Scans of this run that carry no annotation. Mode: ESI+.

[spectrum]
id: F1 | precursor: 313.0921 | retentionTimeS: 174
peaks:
149.0566 / 100; 151.0355 / 25; 311.1499 / 11; 125.0934 / 7; 209.1167 / 6; 199.0922 / 5; 205.1204 / 5; 311.1745 / 5
224.1198 / 5; 269.1373 / 5; 193.0791 / 5; 220.0842 / 5; 171.1135 / 4; 185.1255 / 4; 186.0932 / 4; 106.0349 / 4
123.1101 / 4; 191.1357 / 4; 296.1220 / 4; 81.0653 / 4; 189.0877 / 4; 235.0880 / 4; 99.0449 / 3; 152.0784 / 3
237.0915 / 3; 291.0356 / 3; 127.1054 / 3; 225.0781 / 3; 229.0991 / 3; 254.1490 / 3; 133.1009 / 3; 253.0587 / 3
263.0981 / 3; 210.0988 / 3; 213.1151 / 3; 265.0333 / 3

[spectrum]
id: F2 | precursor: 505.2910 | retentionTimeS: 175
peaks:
133.0828 / 100; 89.0540 / 95; 188.1042 / 37; 166.0889 / 35; 144.0758 / 34; 177.1082 / 30; 221.1380 / 16; 503.2274 / 16
435.2287 / 13; 265.1412 / 13; 181.0457 / 12; 167.0939 / 11; 283.1632 / 10; 503.2584 / 10; 353.1315 / 9; 231.0917 / 8
463.1972 / 8; 502.2539 / 8; 502.3120 / 8; 233.0756 / 8; 399.6525 / 8; 455.0931 / 8; 222.1370 / 7; 317.1681 / 7
139.0492 / 7; 155.0977 / 7; 191.0299 / 7; 502.7908 / 7; 164.1109 / 7; 297.1978 / 7; 503.1728 / 7; 264.0121 / 7
347.1761 / 7

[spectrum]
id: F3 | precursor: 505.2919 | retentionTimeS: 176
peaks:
295.0500 / 100; 313.0607 / 90; 285.0629 / 26; 267.0517 / 24; 293.1362 / 20; 459.1364 / 20; 133.0797 / 18; 233.0792 / 17
166.0892 / 17; 144.0739 / 17; 197.0114 / 15; 215.0167 / 13; 460.1372 / 13; 286.0704 / 12; 293.1733 / 11; 178.9994 / 11
232.1279 / 10; 299.0511 / 10; 177.1117 / 9; 295.1110 / 9; 160.9859 / 9; 380.1691 / 8; 181.0483 / 8; 295.1861 / 8
303.1373 / 8; 249.0459 / 7; 276.1570 / 7; 314.0507 / 6; 99.0396 / 6; 131.0460 / 6; 190.0610 / 6; 285.0121 / 6
313.0150 / 6; 279.1658 / 6; 296.0557 / 6; 357.1442 / 6

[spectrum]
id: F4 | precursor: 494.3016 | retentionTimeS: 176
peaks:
303.0321 / 100; 459.1310 / 50; 267.0536 / 46; 285.0634 / 39; 301.0978 / 36; 283.1449 / 28; 133.0822 / 22; 233.0815 / 22
304.0329 / 21; 286.0761 / 20; 281.1332 / 18; 319.1033 / 17; 285.0226 / 17; 149.0602 / 16; 177.1099 / 12; 283.0825 / 12
305.0264 / 11; 89.0527 / 11; 175.0916 / 10; 178.1147 / 10; 155.0999 / 10; 265.1651 / 9; 387.1570 / 9; 491.2582 / 9
287.0135 / 9; 178.9987 / 9; 265.0783 / 8; 197.0124 / 8; 223.1313 / 8; 483.2713 / 8; 199.1149 / 8; 306.1039 / 7
306.1284 / 7; 329.0943 / 7; 492.2610 / 7; 286.0169 / 7

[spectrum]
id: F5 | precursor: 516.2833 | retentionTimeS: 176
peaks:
516.2818 / 100; 133.0842 / 28; 307.1508 / 28; 211.1679 / 26; 177.1109 / 25; 191.1451 / 20; 89.0543 / 17; 233.0747 / 16
221.1422 / 14; 209.1523 / 13; 124.0757 / 12; 155.0949 / 12; 309.1707 / 12; 305.1359 / 12; 513.2751 / 10; 145.0531 / 9
254.1465 / 8; 283.0216 / 8; 303.1146 / 7; 308.1511 / 7; 131.0658 / 7; 137.0939 / 6; 87.0346 / 6; 513.7708 / 6
242.1540 / 6; 347.1486 / 6; 281.1384 / 6; 276.1658 / 5; 303.1653 / 5; 410.1383 / 5; 231.1412 / 5; 312.8549 / 5
470.1033 / 5; 342.1741 / 5; 413.7159 / 5; 309.2462 / 5

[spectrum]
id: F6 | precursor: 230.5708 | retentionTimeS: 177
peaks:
105.0289 / 100; 197.0097 / 38; 178.9995 / 35; 215.0207 / 35; 149.0567 / 25; 225.0644 / 17; 163.0255 / 17; 181.0362 / 15
207.0510 / 15; 160.9864 / 14; 145.0136 / 12; 106.0322 / 7; 150.0599 / 5; 212.1023 / 4; 198.0136 / 4; 151.0680 / 4
202.0135 / 3; 179.9983 / 2; 178.9629 / 2; 226.0705 / 2

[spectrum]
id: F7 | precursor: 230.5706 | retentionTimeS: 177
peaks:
105.0291 / 100; 215.0208 / 35; 179.0004 / 31; 149.0567 / 23; 197.0107 / 23; 207.0534 / 21; 150.0614 / 16; 163.0265 / 13
181.0374 / 12; 106.0312 / 11; 225.0665 / 11; 160.9888 / 8; 145.0152 / 7; 189.1115 / 6; 212.1000 / 4; 183.1052 / 3
151.0637 / 3; 152.0388 / 3; 197.1776 / 2; 125.0553 / 2; 179.1055 / 2; 178.9625 / 2; 226.0738 / 2; 85.0587 / 2
187.1305 / 2; 191.0211 / 2; 151.1316 / 2; 198.0102 / 2

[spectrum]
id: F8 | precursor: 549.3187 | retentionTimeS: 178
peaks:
337.1049 / 100; 338.1060 / 19; 233.0795 / 13; 339.1138 / 2; 337.1973 / 2; 133.0904 / 2

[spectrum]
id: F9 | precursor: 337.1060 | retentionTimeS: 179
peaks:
337.1050 / 100; 335.1827 / 16; 221.0784 / 1; 109.0611 / 1; 257.1225 / 1; 296.2811 / 1; 299.1353 / 1; 263.1171 / 1
334.9833 / 1; 127.0673 / 1; 335.1311 / 1; 209.1161 / 1; 230.0904 / 1; 248.1564 / 1; 255.0875 / 1; 201.1134 / 1
207.1636 / 1; 184.0945 / 1; 117.0834 / 1; 267.0507 / 1; 83.0423 / 1; 197.0161 / 1; 266.2223 / 1; 277.1224 / 1
169.0783 / 1; 193.0872 / 1; 124.0419 / 1; 247.0867 / 1; 321.1293 / 1; 335.2345 / 1; 271.0883 / 1; 291.1470 / 1
161.0186 / 1; 233.1200 / 1; 292.0714 / 1; 191.0870 / 1

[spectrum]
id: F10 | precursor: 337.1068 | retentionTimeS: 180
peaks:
337.1051 / 100; 335.1837 / 16; 301.1782 / 1; 321.1467 / 1; 189.0963 / 1; 318.7193 / 1; 215.0229 / 1; 197.1278 / 1
265.1583 / 1; 221.1086 / 1; 233.1187 / 1; 105.0245 / 1; 253.1114 / 1; 207.1476 / 1; 219.0578 / 1; 230.0677 / 1
189.1240 / 1; 192.0834 / 1; 81.0239 / 1; 183.0779 / 1; 231.1736 / 1; 235.1675 / 1; 277.1513 / 1; 233.0757 / 1
283.1113 / 1; 300.1423 / 1; 194.0871 / 1; 227.0978 / 1; 320.1120 / 1; 79.0517 / 1; 275.2008 / 1; 327.1090 / 1
163.0359 / 1; 178.0920 / 1; 263.0843 / 1; 303.2140 / 1

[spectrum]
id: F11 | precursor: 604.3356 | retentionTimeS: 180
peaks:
604.3365 / 100; 365.1405 / 13; 601.3291 / 12; 337.1043 / 9; 133.0807 / 8; 601.8468 / 8; 89.0537 / 7; 351.1694 / 6
177.1081 / 5; 602.3354 / 5; 167.1013 / 4; 261.1054 / 4; 134.0855 / 4; 233.0739 / 4; 319.1176 / 4; 395.2203 / 4
593.3324 / 4; 593.8576 / 3; 602.8354 / 3; 291.1610 / 3; 457.1193 / 3; 265.1414 / 3; 181.0470 / 3; 472.1451 / 3
563.3932 / 3; 335.1858 / 3; 347.1154 / 3; 276.1453 / 3; 553.2705 / 3; 163.0930 / 3; 228.1211 / 3; 292.0463 / 3
393.1882 / 3; 397.2879 / 3; 300.1770 / 2; 390.1463 / 2

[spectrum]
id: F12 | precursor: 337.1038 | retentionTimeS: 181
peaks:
337.1044 / 100; 335.1838 / 11; 335.1446 / 1; 335.2201 / 1; 319.1505 / 1; 294.7056 / 1; 205.0778 / 1

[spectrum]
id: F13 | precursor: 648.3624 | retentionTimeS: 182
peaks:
337.1033 / 100; 648.3621 / 54; 338.1105 / 8; 645.8776 / 7; 177.1075 / 6; 645.3680 / 5; 646.3853 / 5; 335.1842 / 4
305.1343 / 4; 333.1647 / 4; 134.0858 / 3; 307.1551 / 3; 339.1089 / 3; 350.7012 / 3; 145.0885 / 3; 454.2249 / 3
195.0976 / 3; 333.1357 / 3; 351.2155 / 2; 365.1980 / 2; 233.1173 / 2; 319.0103 / 2; 391.2113 / 2; 599.2612 / 2
613.6097 / 2; 190.0861 / 2; 587.6481 / 2; 366.1430 / 2; 483.0417 / 2

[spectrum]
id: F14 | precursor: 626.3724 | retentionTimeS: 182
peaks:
623.0319 / 100; 624.0341 / 25; 622.0303 / 8; 541.0019 / 6; 540.0083 / 4; 133.0816 / 3; 221.1371 / 3; 337.1109 / 3
177.1090 / 3; 623.3446 / 3; 477.9949 / 2; 352.9382 / 2; 233.1560 / 2

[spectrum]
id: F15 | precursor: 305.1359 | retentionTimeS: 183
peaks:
305.1366 / 100; 303.1182 / 11; 285.1884 / 6; 261.1179 / 5; 303.1451 / 5; 165.0987 / 5; 251.1343 / 5; 151.1199 / 5
303.2282 / 5; 263.0919 / 5; 109.0647 / 5; 259.1076 / 4; 105.0266 / 4; 149.1294 / 4; 166.1286 / 4; 119.0447 / 4
206.0907 / 4; 265.0544 / 4; 289.1841 / 3; 137.0584 / 3; 207.0974 / 3; 149.0921 / 3; 245.0697 / 3; 283.0276 / 3
123.0423 / 3; 236.1073 / 3; 149.0633 / 2; 258.1610 / 2; 286.0934 / 2; 148.0814 / 2; 281.1535 / 2; 203.0580 / 2
243.0362 / 2; 259.0844 / 2; 269.1197 / 2

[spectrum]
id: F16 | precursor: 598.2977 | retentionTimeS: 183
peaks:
598.3005 / 100; 184.0714 / 86; 595.3375 / 27; 339.1227 / 12; 596.3550 / 12; 595.2164 / 12; 365.1425 / 12; 596.3195 / 12
185.0728 / 11; 261.1358 / 11; 390.1923 / 10; 251.1265 / 10; 337.0956 / 10; 283.0819 / 9; 193.1536 / 9; 231.0630 / 9
281.1521 / 8; 178.0300 / 8; 283.1484 / 8; 510.3290 / 8; 294.1817 / 8; 537.3148 / 8; 273.1812 / 7; 322.1970 / 7
481.2715 / 7; 496.1557 / 7; 381.0706 / 7; 522.3035 / 7; 135.0753 / 7; 293.0630 / 7; 351.2247 / 7; 393.0970 / 7
505.5253 / 7; 162.0644 / 6; 381.6726 / 6; 383.1231 / 6

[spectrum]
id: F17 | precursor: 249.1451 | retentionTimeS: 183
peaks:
249.1459 / 100; 171.1199 / 6; 173.0797 / 6; 189.0985 / 6; 197.1293 / 5; 219.1014 / 5; 232.1133 / 5; 129.0483 / 5
153.0921 / 5; 185.0816 / 5; 184.0520 / 5; 189.1263 / 4; 123.1064 / 4; 198.1072 / 4; 74.9670 / 4; 208.2216 / 4
221.1049 / 3; 238.0860 / 3; 157.0280 / 3; 217.1327 / 3; 163.1086 / 3; 197.0082 / 3; 206.0645 / 3; 247.0879 / 3

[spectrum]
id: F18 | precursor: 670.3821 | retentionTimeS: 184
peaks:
243.1490 / 100; 133.0823 / 65; 667.3676 / 53; 337.0982 / 47; 221.1454 / 41; 199.1264 / 39; 124.0766 / 37; 353.1558 / 35
361.1598 / 28; 511.1473 / 28; 155.1006 / 27; 365.2013 / 27; 338.1119 / 26; 107.0880 / 26; 658.5273 / 26; 473.1196 / 25
667.2614 / 25; 442.9315 / 24; 453.2496 / 24; 230.1130 / 24; 325.1855 / 24; 351.2196 / 24; 149.0953 / 23; 220.8081 / 23
244.1492 / 23; 305.0473 / 23; 529.5772 / 23; 89.0675 / 22; 308.8504 / 22; 467.2542 / 22; 512.8309 / 22; 560.8690 / 22
309.1588 / 22; 384.7393 / 22; 440.7640 / 22; 121.0945 / 21

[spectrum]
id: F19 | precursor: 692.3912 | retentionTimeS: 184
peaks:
692.3925 / 100; 690.4125 / 13; 365.1407 / 10; 689.8786 / 9; 349.1552 / 9; 379.1784 / 8; 583.5246 / 8; 465.2576 / 7
267.1602 / 6; 221.1509 / 6; 351.2133 / 6; 446.2353 / 6; 619.6531 / 6; 181.0646 / 6; 309.1953 / 6; 313.2159 / 6
365.7398 / 6; 445.1939 / 6; 451.1822 / 6; 319.7085 / 6; 669.2119 / 5; 377.1635 / 5; 387.0427 / 5; 537.7084 / 5
365.1916 / 5; 411.2666 / 5; 509.1752 / 5; 531.2495 / 5; 183.1106 / 5; 510.9920 / 5; 169.0902 / 5; 181.0436 / 5
361.1637 / 5; 609.1055 / 5; 193.1291 / 5; 211.1126 / 5

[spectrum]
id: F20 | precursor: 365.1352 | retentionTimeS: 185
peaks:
365.1346 / 100; 332.1496 / 27; 363.1799 / 9; 333.1576 / 5; 363.1398 / 4; 263.1333 / 3; 180.1078 / 3; 227.0212 / 3
169.0527 / 2; 243.0387 / 2; 232.0977 / 2; 235.0904 / 2; 243.0938 / 2; 265.1335 / 2; 291.2271 / 2; 273.1786 / 2
285.1396 / 2; 149.0628 / 2; 190.0785 / 2; 206.0902 / 2; 244.0950 / 2; 173.0429 / 2; 205.0944 / 2; 236.1151 / 2
225.1107 / 2; 302.1155 / 2; 347.2081 / 2; 133.0831 / 2; 156.0077 / 2; 171.1154 / 2; 193.0865 / 2; 216.0681 / 2
217.0699 / 2; 233.1120 / 2; 245.1491 / 2; 255.1376 / 2

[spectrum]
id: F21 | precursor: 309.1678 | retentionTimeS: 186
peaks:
309.1694 / 100; 293.2158 / 12; 135.0771 / 11; 133.0983 / 10; 265.1675 / 9; 307.1441 / 9; 307.1942 / 9; 109.0956 / 9
99.0405 / 7; 287.0843 / 7; 223.0605 / 7; 256.1028 / 6; 213.0469 / 6; 288.1989 / 6; 244.0882 / 6; 299.1058 / 6
245.1594 / 6; 117.0657 / 5; 290.9832 / 5; 151.0688 / 5; 254.0244 / 5; 259.0948 / 5; 111.0767 / 5; 123.0385 / 5
123.1041 / 5; 169.0341 / 5; 173.0195 / 5; 209.1028 / 5; 267.0487 / 5; 121.0934 / 5; 149.0565 / 5; 213.0743 / 5
249.1376 / 5; 252.0632 / 5; 269.1269 / 5; 173.1262 / 5

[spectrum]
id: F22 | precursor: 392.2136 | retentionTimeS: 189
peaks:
390.2636 / 100; 392.2134 / 77; 390.1964 / 65; 373.2273 / 33; 207.1503 / 28; 221.1148 / 28; 197.0128 / 25; 201.1344 / 22
266.0666 / 22; 357.1635 / 22; 211.1051 / 21; 217.0258 / 21; 307.1528 / 21; 376.0312 / 21; 385.1598 / 21; 131.0806 / 19
356.0039 / 19; 109.0597 / 18; 149.0947 / 18; 205.1286 / 18; 345.1695 / 18; 349.0460 / 18; 209.1125 / 18; 314.1444 / 18
349.1938 / 18; 352.0912 / 18; 374.1255 / 18; 374.2017 / 18; 167.1052 / 17; 376.2115 / 17; 152.0573 / 16; 261.0429 / 16
269.1618 / 16; 86.0859 / 16; 205.0764 / 16; 297.1532 / 16

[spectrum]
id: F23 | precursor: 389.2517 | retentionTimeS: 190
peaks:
389.2493 / 100; 127.0703 / 7; 274.1239 / 6; 182.0692 / 5; 333.1656 / 5; 209.0789 / 5; 192.0683 / 5; 221.0836 / 5
213.1125 / 4; 222.9923 / 4; 254.1201 / 4; 301.2192 / 4; 387.1742 / 4; 291.1466 / 4; 337.1075 / 4; 369.1194 / 4
104.0688 / 4; 283.0759 / 4; 321.0426 / 4; 360.1490 / 4; 163.0752 / 4; 281.1111 / 4; 139.1154 / 3; 141.0877 / 3
190.0843 / 3; 221.1074 / 3; 307.0751 / 3; 233.0824 / 3; 273.1471 / 3; 113.0529 / 3; 121.1014 / 3; 227.1603 / 3
277.0905 / 3; 338.0967 / 3; 351.1197 / 3; 189.0652 / 3

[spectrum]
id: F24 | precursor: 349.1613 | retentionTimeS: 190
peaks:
349.1632 / 100; 347.1695 / 6; 293.6993 / 3; 333.2079 / 3; 199.1219 / 3; 179.0649 / 3; 340.1446 / 2; 223.0938 / 2
267.1551 / 2; 293.1805 / 2; 105.0619 / 2; 217.0593 / 2; 320.1160 / 2; 207.1229 / 2; 141.0505 / 2; 157.0420 / 2
163.0732 / 2; 207.0967 / 2; 313.1174 / 2; 149.0657 / 2; 167.0676 / 2; 275.1977 / 2; 95.0456 / 2; 271.1694 / 2
291.1971 / 2; 138.0871 / 2; 79.0459 / 2; 183.1372 / 2; 277.1436 / 2; 311.2122 / 2; 189.0857 / 2; 347.2549 / 2
120.0781 / 2; 139.0285 / 2; 247.0779 / 2; 269.1231 / 2

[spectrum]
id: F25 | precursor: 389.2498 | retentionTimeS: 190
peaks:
389.2525 / 100; 333.1799 / 13; 349.1424 / 13; 292.1182 / 12; 309.1990 / 11; 341.2292 / 11; 217.0840 / 10; 212.1397 / 10
233.0551 / 10; 263.1500 / 10; 105.0280 / 9; 302.0559 / 9; 169.0855 / 9; 260.0503 / 9; 113.0510 / 8; 179.1058 / 8
186.1257 / 8; 193.0736 / 8; 202.0765 / 8; 295.0481 / 8; 334.0849 / 8; 155.0638 / 8; 157.1185 / 8; 209.1513 / 8
267.1216 / 8; 273.1015 / 8; 274.1126 / 8; 332.1808 / 8; 333.2324 / 8; 345.1621 / 8; 387.1768 / 8; 199.1225 / 8
213.1189 / 8; 235.0977 / 8; 355.1595 / 8; 370.2083 / 8

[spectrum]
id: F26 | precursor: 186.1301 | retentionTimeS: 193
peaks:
163.1121 / 100; 127.0897 / 23; 181.1244 / 15; 145.1028 / 13; 160.0402 / 9; 161.0273 / 9; 179.0212 / 8; 175.0787 / 8
169.1164 / 7; 183.1233 / 7; 97.0963 / 7; 95.0792 / 6; 88.9672 / 6; 151.1112 / 6; 186.1261 / 6; 163.0844 / 5
179.9524 / 5; 128.0569 / 5; 105.9290 / 4; 149.0121 / 4; 157.1410 / 4

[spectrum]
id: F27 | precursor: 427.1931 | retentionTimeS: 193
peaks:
427.1954 / 100; 425.2193 / 44; 335.2301 / 10; 229.0740 / 9; 303.1195 / 8; 163.1030 / 7; 385.1640 / 7; 141.0892 / 7
137.0503 / 6; 263.1613 / 6; 392.2432 / 6; 409.2234 / 6; 131.0417 / 6; 155.0993 / 6; 199.0816 / 6; 209.0750 / 6
213.1144 / 6; 258.1331 / 6; 109.0985 / 6; 295.0956 / 6; 296.0978 / 6; 163.0745 / 5; 343.1251 / 5; 352.1461 / 5
226.1748 / 5; 340.1097 / 5; 383.1544 / 5; 391.1799 / 5; 99.0366 / 5; 233.0822 / 5; 329.1605 / 5; 166.0791 / 5
410.1821 / 5; 356.9881 / 5; 406.2046 / 5; 423.8055 / 5

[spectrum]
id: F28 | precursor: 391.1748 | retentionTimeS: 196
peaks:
391.1744 / 100; 389.1929 / 34; 373.2211 / 25; 355.2202 / 12; 245.1370 / 11; 185.1104 / 8; 181.1192 / 8; 389.2527 / 8
175.0963 / 7; 374.2159 / 7; 172.0862 / 6; 173.0789 / 6; 375.2307 / 6; 339.1641 / 6; 149.0606 / 6; 375.0478 / 5
317.0831 / 5; 277.0987 / 5; 328.1789 / 5; 189.1278 / 5; 253.1026 / 5; 151.1121 / 5; 278.2859 / 5; 321.1308 / 5
350.6582 / 5; 197.1173 / 4; 127.1192 / 4; 234.1063 / 4; 368.2114 / 4; 171.1040 / 4; 204.1315 / 4; 257.0674 / 4
277.1326 / 4; 349.1747 / 4; 165.0854 / 4; 317.2429 / 4

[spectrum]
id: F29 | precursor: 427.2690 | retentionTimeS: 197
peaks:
427.2665 / 100; 425.2153 / 39; 425.1532 / 21; 154.0202 / 15; 181.0863 / 13; 348.6801 / 13; 119.0856 / 12; 170.0600 / 12
223.0930 / 11; 315.1220 / 11; 153.0889 / 11; 391.2624 / 11; 425.0428 / 11; 425.2674 / 11; 350.1044 / 11; 167.0719 / 10
247.1653 / 10; 165.0899 / 10; 368.6689 / 10; 209.1089 / 10; 375.2564 / 10; 272.1427 / 9; 276.1459 / 9; 277.1764 / 9
285.0152 / 9; 147.1145 / 9; 172.0919 / 9; 173.1070 / 9; 208.1301 / 9; 237.0766 / 9; 93.0671 / 9; 165.1258 / 9
263.1392 / 9; 325.0746 / 9; 409.2831 / 9; 283.1026 / 8

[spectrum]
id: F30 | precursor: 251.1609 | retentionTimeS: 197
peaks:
251.1624 / 100; 233.1536 / 5; 213.0367 / 3; 235.0575 / 3; 93.0650 / 3; 243.1277 / 3; 172.0763 / 2; 211.0693 / 2
222.1446 / 2; 234.1886 / 2; 158.0356 / 2; 206.1091 / 2; 116.9810 / 2; 193.1119 / 2; 216.0456 / 2; 233.1845 / 2
111.1134 / 2; 163.1139 / 2; 165.1179 / 2

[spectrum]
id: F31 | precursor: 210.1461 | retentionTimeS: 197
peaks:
149.0569 / 100; 193.1553 / 22; 135.1148 / 17; 150.0609 / 16; 181.0834 / 12; 83.0439 / 9; 147.1133 / 7; 194.1623 / 7
100.0415 / 7; 153.1204 / 7; 176.1441 / 7; 111.0767 / 7; 93.0634 / 6; 109.1025 / 6; 141.0979 / 6; 175.1442 / 6
194.1283 / 6; 145.0987 / 5; 151.1066 / 5; 121.0568 / 5; 99.0369 / 4; 121.0894 / 4; 155.1017 / 4

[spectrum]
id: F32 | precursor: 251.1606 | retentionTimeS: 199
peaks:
251.1597 / 100; 245.0734 / 8; 233.1620 / 6; 220.1008 / 5; 95.0470 / 5; 123.0786 / 4; 231.0505 / 4; 235.1611 / 4
122.0727 / 4; 149.0936 / 4; 192.1056 / 4; 219.0982 / 4; 151.0399 / 3; 163.0680 / 3; 172.0525 / 3; 197.0122 / 3
189.0216 / 3; 231.1514 / 3; 232.1419 / 3; 235.1300 / 3; 249.1455 / 3

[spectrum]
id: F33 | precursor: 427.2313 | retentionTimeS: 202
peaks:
427.2336 / 100; 227.1282 / 11; 211.0924 / 9; 425.2411 / 7; 425.1826 / 6; 175.1311 / 5; 334.1431 / 4; 407.2549 / 4
409.1086 / 3; 156.0009 / 3; 389.1516 / 3; 397.1735 / 3; 349.1989 / 3; 409.2569 / 3; 172.1027 / 3; 330.1826 / 3
243.1197 / 3; 210.9273 / 3; 233.0844 / 3; 338.0305 / 3; 285.0149 / 3; 135.0982 / 3; 246.1170 / 2; 337.1389 / 2
183.0955 / 2; 269.1419 / 2; 384.1592 / 2; 399.9875 / 2; 154.0864 / 2; 325.1642 / 2; 125.0587 / 2; 187.1440 / 2
217.1427 / 2; 263.0895 / 2; 326.6828 / 2; 191.0659 / 2

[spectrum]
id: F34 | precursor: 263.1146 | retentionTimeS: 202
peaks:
261.1101 / 100; 263.1168 / 29; 141.0470 / 2

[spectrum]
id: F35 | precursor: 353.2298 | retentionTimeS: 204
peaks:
353.2300 / 100; 351.2094 / 11; 351.1838 / 6; 333.2051 / 4; 293.1855 / 3; 277.2267 / 2; 242.1245 / 2; 311.0529 / 2
210.1598 / 2; 191.0285 / 2; 234.1127 / 1; 178.0902 / 1; 244.1296 / 1; 345.1227 / 1; 129.0771 / 1; 268.1128 / 1
273.1389 / 1; 197.1477 / 1; 209.1200 / 1; 334.0583 / 1; 334.2134 / 1; 123.1110 / 1; 167.1461 / 1; 178.9943 / 1
259.1102 / 1; 151.1084 / 1; 181.1199 / 1; 233.1115 / 1; 319.1875 / 1; 163.1034 / 1; 165.0898 / 1; 258.1032 / 1
261.1610 / 1; 275.0598 / 1; 327.0610 / 1; 205.1221 / 1

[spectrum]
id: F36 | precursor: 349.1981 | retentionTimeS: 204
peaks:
349.1982 / 100; 347.1802 / 14; 347.1421 / 12; 125.0919 / 5; 109.0957 / 4; 167.0676 / 3; 183.1022 / 3; 251.0890 / 3
149.0913 / 3; 258.1007 / 3; 304.2685 / 2; 213.1462 / 2; 331.1796 / 2; 207.0952 / 2; 295.1279 / 2; 151.0734 / 2
229.1013 / 2; 247.1344 / 2; 288.1413 / 2; 311.2242 / 2; 149.0560 / 2; 233.1086 / 2; 289.1734 / 2; 83.1157 / 2
179.1716 / 2; 193.1161 / 2; 326.6620 / 2; 183.0197 / 2; 99.0751 / 2; 180.0036 / 2; 113.0932 / 2; 224.7393 / 2
270.1767 / 2; 87.0365 / 2; 304.1468 / 2; 125.0550 / 1

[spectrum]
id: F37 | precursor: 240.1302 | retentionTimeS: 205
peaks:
163.0727 / 100; 105.0291 / 24; 117.0869 / 11; 164.0760 / 7; 106.0318 / 2

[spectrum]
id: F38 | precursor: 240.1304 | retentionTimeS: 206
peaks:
163.0731 / 100; 105.0286 / 23; 117.0871 / 11; 164.0762 / 6

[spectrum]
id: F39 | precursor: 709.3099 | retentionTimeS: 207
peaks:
471.1886 / 100; 472.1910 / 19; 365.1336 / 11; 471.2443 / 9; 709.3046 / 7; 707.3986 / 6; 615.3652 / 5; 158.1112 / 5
244.1150 / 5; 470.1742 / 4; 588.3448 / 4; 301.0998 / 4; 466.2866 / 4; 707.3311 / 4; 85.0232 / 4; 227.0671 / 4
280.1540 / 4; 518.5746 / 4; 361.1927 / 4; 429.7445 / 4; 453.1914 / 4; 454.7894 / 4; 143.1168 / 4; 460.7732 / 4
203.0995 / 3; 337.1033 / 3; 667.7609 / 3; 365.1881 / 3; 385.2186 / 3; 458.1470 / 3; 469.1465 / 3; 689.3511 / 3
269.0992 / 3; 705.9505 / 3; 203.1227 / 3; 393.2133 / 3

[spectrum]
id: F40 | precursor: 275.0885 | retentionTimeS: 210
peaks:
275.0878 / 100; 167.0233 / 11; 157.0806 / 8; 246.1335 / 8; 95.0795 / 8; 167.0499 / 7; 186.0911 / 7; 212.1629 / 7
252.0325 / 6; 107.0457 / 6; 249.1176 / 6; 266.1389 / 6; 213.0541 / 6; 118.0672 / 6; 229.1145 / 6; 161.0926 / 5
253.0989 / 5; 99.0402 / 4; 225.0803 / 4; 265.1291 / 4; 99.0744 / 4; 250.9384 / 4

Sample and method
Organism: Homo sapiens
MS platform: maXis
Sample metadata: material: skin; clinical group: healthy
Data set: DrugMetabolism
